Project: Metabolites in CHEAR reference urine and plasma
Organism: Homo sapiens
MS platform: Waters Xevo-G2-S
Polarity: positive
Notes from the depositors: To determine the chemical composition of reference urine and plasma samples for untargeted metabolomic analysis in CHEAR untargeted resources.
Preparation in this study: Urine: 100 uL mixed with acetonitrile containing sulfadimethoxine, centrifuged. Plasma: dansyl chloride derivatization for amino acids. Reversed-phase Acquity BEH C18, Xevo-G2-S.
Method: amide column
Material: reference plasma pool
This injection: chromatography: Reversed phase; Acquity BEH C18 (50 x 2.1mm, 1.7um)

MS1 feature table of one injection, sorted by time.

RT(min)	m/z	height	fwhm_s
0.11	474.112	3.7e2	9
0.11	498.332	3.4e2	12
0.12	500.400	5.2e2	4
0.12	461.015	3.5e2	13
0.12	393.190	2.9e2	7
0.12	477.308	2.6e2	11
0.14	284.911	3.0e2	4
0.14	613.349	2.6e2	9
0.16	217.102	5.2e2	8
0.16	523.292	4.7e2	8
0.16	525.354	4.3e2	4
0.16	372.234	3.4e2	9
0.16	759.077	3.1e2	16
0.16	480.365	2.4e2	5
0.16	402.962	2.1e2	8
0.17	425.301	1.1e3	20
0.17	437.238	8.3e2	8
0.17	246.110	7.8e2	26
0.17	507.323	7.6e2	16
0.17	526.438	4.5e2	8
0.17	362.955	4.0e2	9
0.17	472.317	4.0e2	9
0.19	554.460	1.6e3	18
0.19	755.050	7.6e2	8
0.19	635.427	6.2e2	13
0.19	701.017	5.8e2	4
0.19	768.203	4.7e2	6
0.19	551.327	4.4e2	9
0.19	538.342	4.2e2	20
0.19	715.043	4.0e2	12
0.19	555.431	3.4e2	17
0.19	444.309	3.1e2	9
0.21	823.201	8.9e2	11
0.21	714.128	7.5e2	7
0.21	825.252	7.3e2	7
0.21	474.106	4.5e2	19
0.21	813.101	4.1e2	20
0.21	425.281	3.9e2	13
0.21	523.321	3.8e2	9
0.21	556.293	3.1e2	10
0.21	350.184	2.4e2	6
0.22	722.520	1.1e3	9
0.22	359.964	6.3e2	9
0.22	246.101	4.7e2	19
0.22	744.446	3.3e2	8
0.22	597.317	3.2e2	10
0.22	453.232	2.5e2	12
0.22	567.290	2.5e2	7
0.24	261.135	1.5e3	10
0.24	713.051	1.4e3	7
0.24	103.956	1.1e3	24
0.24	550.636	4.7e2	7
0.24	771.103	3.9e2	9
0.24	680.394	3.5e2	8
0.24	636.460	3.3e2	10
0.26	261.124	9.2e2	13
0.26	279.079	7.5e2	9
0.26	658.011	5.4e2	8
0.26	811.111	4.8e2	13
0.26	698.991	4.8e2	12
0.26	766.569	4.1e2	8
0.26	531.385	3.5e2	18
0.26	546.440	3.4e2	11
0.26	576.331	2.9e2	9
0.26	473.338	2.0e2	11
0.28	757.068	1.4e3	14
0.28	425.309	8.4e2	7
0.28	722.485	7.3e2	7
0.28	305.141	7.2e2	9
0.28	656.985	6.4e2	11
0.28	555.468	5.3e2	8
0.28	525.353	5.2e2	18
0.28	723.521	4.9e2	14
0.28	304.300	4.3e2	13
0.28	657.998	4.1e2	8
0.28	581.409	3.8e2	10
0.28	692.491	3.3e2	11
0.28	664.471	3.1e2	8
0.28	556.440	3.0e2	12
0.28	525.373	2.9e2	13
0.29	639.413	9.2e2	18
0.29	813.133	8.6e2	17
0.29	362.963	8.4e2	11
0.29	554.428	6.9e2	9
0.29	476.290	6.2e2	18
0.29	656.062	6.1e2	13
0.29	507.345	6.0e2	16
0.29	595.364	4.9e2	6
0.29	100.112	4.3e2	20
0.29	444.306	4.0e2	8
0.29	611.383	3.8e2	6
0.29	658.537	3.4e2	4
0.29	447.286	3.3e2	12
0.29	672.445	2.4e2	11
0.31	418.048	1.3e3	11
0.31	283.174	9.9e2	10
0.31	547.415	9.1e2	5
0.31	300.201	8.8e2	14
0.31	502.353	8.0e2	6
0.31	701.015	7.5e2	6
0.31	524.328	6.2e2	11
0.31	488.354	4.0e2	16
0.31	526.360	4.0e2	8
0.31	497.234	3.7e2	17
0.31	419.010	3.3e2	12
0.31	824.261	2.5e2	11
0.31	345.234	2.3e2	8
0.33	635.458	1.1e3	17
0.33	567.323	8.7e2	8
0.33	656.007	7.3e2	9
0.33	400.290	5.7e2	18
0.33	772.158	4.9e2	5
0.33	590.466	4.7e2	7
0.33	480.338	4.5e2	10
0.33	147.930	3.5e2	8
0.33	723.487	3.3e2	7
0.33	658.990	3.0e2	8
0.33	815.111	2.3e2	8
0.33	371.230	2.3e2	12
0.35	655.069	1.1e3	13
0.35	524.372	9.0e2	4
0.35	766.518	6.5e2	20
0.35	770.116	6.1e2	14
0.35	525.363	5.7e2	10
0.35	344.209	5.3e2	7
0.35	635.483	5.0e2	11
0.35	428.282	4.7e2	8
0.35	508.328	4.3e2	9
0.35	614.499	3.8e2	6
0.35	724.419	3.4e2	6
0.35	759.049	3.3e2	18
0.35	372.225	3.2e2	12
0.35	867.211	2.7e2	12
0.35	636.440	2.6e2	9
0.35	706.482	2.1e2	5
0.35	483.276	2.0e2	7
0.36	131.166	1.4e3	6
0.36	715.057	1.0e3	9
0.36	502.376	9.7e2	10
0.36	591.416	9.4e2	11
0.36	701.000	9.1e2	14
0.36	722.470	5.7e2	5
0.36	344.246	5.5e2	12
0.36	299.033	5.2e2	11
0.36	743.447	5.2e2	10
0.36	758.081	5.0e2	19
0.36	700.410	4.6e2	10
0.36	393.189	4.2e2	13
0.36	680.413	4.0e2	7
0.36	723.538	3.9e2	8
0.36	636.369	3.8e2	8
0.36	105.110	3.6e2	6
0.36	356.264	3.2e2	7
0.36	963.741	2.7e2	11
0.38	473.094	1.5e3	16
0.38	771.140	1.2e3	7
0.38	279.090	1.2e3	12
0.38	823.231	1.2e3	20
0.38	755.063	1.1e3	21
0.38	551.349	1.0e3	9
0.38	655.394	8.8e2	22
0.38	172.118	6.8e2	11
0.38	458.346	6.2e2	8
0.38	558.431	6.1e2	7
0.38	678.437	5.7e2	7
0.38	810.571	5.6e2	9
0.38	711.156	5.3e2	8
0.38	482.260	5.2e2	7
0.38	552.359	4.4e2	9
0.38	157.170	4.2e2	19
0.38	426.308	4.1e2	6
0.38	568.334	4.0e2	11
0.38	551.380	3.8e2	10
0.38	350.178	3.1e2	5
0.38	881.284	2.4e2	7
0.40	393.202	9.5e2	13
0.40	388.266	8.9e2	6
0.40	472.346	7.0e2	6
0.40	826.224	5.6e2	16
0.40	811.130	5.1e2	5
0.40	823.172	4.6e2	9
0.40	771.196	4.1e2	7
0.40	771.500	3.6e2	6
0.40	755.032	3.2e2	10
0.40	565.569	3.2e2	7
0.40	635.417	2.9e2	9
0.40	111.020	2.5e2	6
0.40	126.125	2.4e2	7
0.42	634.434	1.6e3	9
0.42	498.421	1.5e3	9
0.42	715.102	1.2e3	8
0.42	658.022	1.2e3	7
0.42	595.386	1.2e3	24
0.42	634.481	1.0e3	9
0.42	551.359	8.6e2	19
0.42	279.103	6.8e2	7
0.42	321.128	5.7e2	6
0.42	678.517	5.3e2	10
0.42	416.246	4.8e2	8
0.42	548.325	4.0e2	11
